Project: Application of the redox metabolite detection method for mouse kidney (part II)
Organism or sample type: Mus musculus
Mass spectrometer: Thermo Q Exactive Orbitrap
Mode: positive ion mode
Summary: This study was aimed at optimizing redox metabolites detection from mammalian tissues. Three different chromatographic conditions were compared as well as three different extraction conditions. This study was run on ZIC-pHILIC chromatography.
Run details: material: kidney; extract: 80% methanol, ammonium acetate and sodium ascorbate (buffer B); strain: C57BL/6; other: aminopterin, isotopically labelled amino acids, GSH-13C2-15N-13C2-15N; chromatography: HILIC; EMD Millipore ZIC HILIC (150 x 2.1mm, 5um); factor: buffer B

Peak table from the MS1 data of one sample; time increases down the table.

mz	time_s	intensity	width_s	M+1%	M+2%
308.856	1206	8.7e4	10	-	-
616.706	1206	8.1e4	7	-	-
266.865	1208	9.9e5	10	-	-
200.894	1208	8.3e5	12	-	-
388.804	1208	2.8e5	10	-	-
510.742	1208	2.0e5	9	-	-
574.805	1208	8.8e4	9	-	-
322.832	1209	5.0e5	12	-	-
404.778	1209	2.3e5	12	-	-
444.770	1209	2.0e5	9	-	-
366.822	1209	2.0e5	12	-	-
590.779	1209	1.3e5	10	-	-
202.892	1209	1.2e5	12	-	-
466.778	1209	9.9e4	12	-	-
324.830	1209	9.7e4	10	-	-
488.761	1209	9.6e4	7	-	-
450.804	1209	9.6e4	10	-	-
428.822	1209	9.3e4	9	-	-
156.945	1209	8.9e4	19	-	-
528.778	1209	8.8e4	9	-	-
300.841	1209	6.8e4	13	-	-
712.716	1209	6.8e4	6	-	-
610.701	1209	6.6e4	30	-	-
390.802	1209	6.4e4	9	-	-
526.716	1211	1.5e5	9	-	-
504.735	1211	1.0e5	10	-	-
566.734	1211	7.4e4	10	-	-
234.869	1211	6.8e4	24	-	-
282.839	1212	9.3e5	13	-	-
78.956	1212	6.3e5	22	-	-
382.796	1212	2.8e5	13	-	-
284.837	1212	2.2e5	13	-	-
344.840	1212	1.5e5	13	-	-
544.753	1212	1.2e5	12	-	-
460.745	1212	1.1e5	10	-	-
340.804	1212	1.0e5	12	-	-
628.735	1212	9.7e4	10	-	-
384.794	1212	9.0e4	12	-	-
666.690	1212	7.1e4	9	-	-
178.903	1212	6.9e4	21	-	-
604.690	1212	6.6e4	7	-	-
338.806	1214	4.0e5	13	-	-
420.752	1214	2.4e5	12	-	-
606.753	1214	1.4e5	13	-	-
444.796	1214	1.4e5	12	-	-
644.709	1214	1.3e5	13	-	-
542.690	1214	1.3e5	10	-	-
482.752	1214	1.2e5	13	-	-
520.709	1214	1.2e5	15	-	-
422.749	1214	9.7e4	10	-	-
744.665	1214	9.0e4	12	-	-
582.708	1214	8.8e4	16	-	-
620.664	1214	7.0e4	15	-	-
682.664	1215	8.6e4	16	-	-
660.683	1221	1.7e5	46	-	-
462.768	1221	7.6e4	48	-	-
762.638	1223	7.8e4	42	35	-
176.867	1223	7.3e4	13	-	-
779.615	1223	6.8e4	34	-	-
574.638	1224	1.1e5	42	-	-
538.681	1224	6.9e4	40	-	-
622.727	1226	2.3e5	48	-	-
749.615	1226	6.7e4	30	-	-
514.700	1229	2.4e5	31	-	-
96.928	1230	5.6e5	34	-	-
370.754	1230	4.7e5	36	-	-
338.832	1230	4.1e5	34	-	-
138.919	1230	3.7e5	40	-	-
676.656	1230	3.2e5	30	-	-
416.742	1230	2.1e5	34	-	-
340.830	1230	1.3e5	31	-	-
798.595	1230	1.3e5	40	-	-
698.638	1230	1.2e5	39	-	-
816.568	1230	9.4e4	30	-	-
554.654	1230	9.1e4	27	-	-
654.610	1230	8.3e4	30	-	-
492.692	1230	8.1e4	45	-	-
645.656	1230	7.2e4	28	-	-
738.624	1230	6.9e4	34	-	-
526.690	1230	6.9e4	27	-	-
596.678	1230	6.7e4	33	-	-
669.669	1230	6.5e4	31	-	-
642.698	1230	6.4e4	33	-	-
476.744	1232	4.2e5	33	-	-
454.697	1232	9.8e4	30	-	-
176.883	1232	8.7e4	34	-	-
176.867	1233	1.1e5	31	-	-
590.611	1233	8.2e4	27	-	-
638.669	1233	7.4e4	31	57	-
592.609	1233	6.9e4	28	-	-
780.613	1233	6.6e4	31	-	-
576.700	1235	3.3e5	31	-	-
438.788	1235	2.3e5	33	-	-
678.655	1235	1.9e5	30	-	-
372.752	1235	1.9e5	34	-	-
688.646	1235	8.1e4	36	56	-
754.567	1235	7.8e4	25	-	-
677.656	1235	7.5e4	27	-	-
852.525	1235	6.4e4	33	-	-
232.841	1236	1.0e6	31	-	-
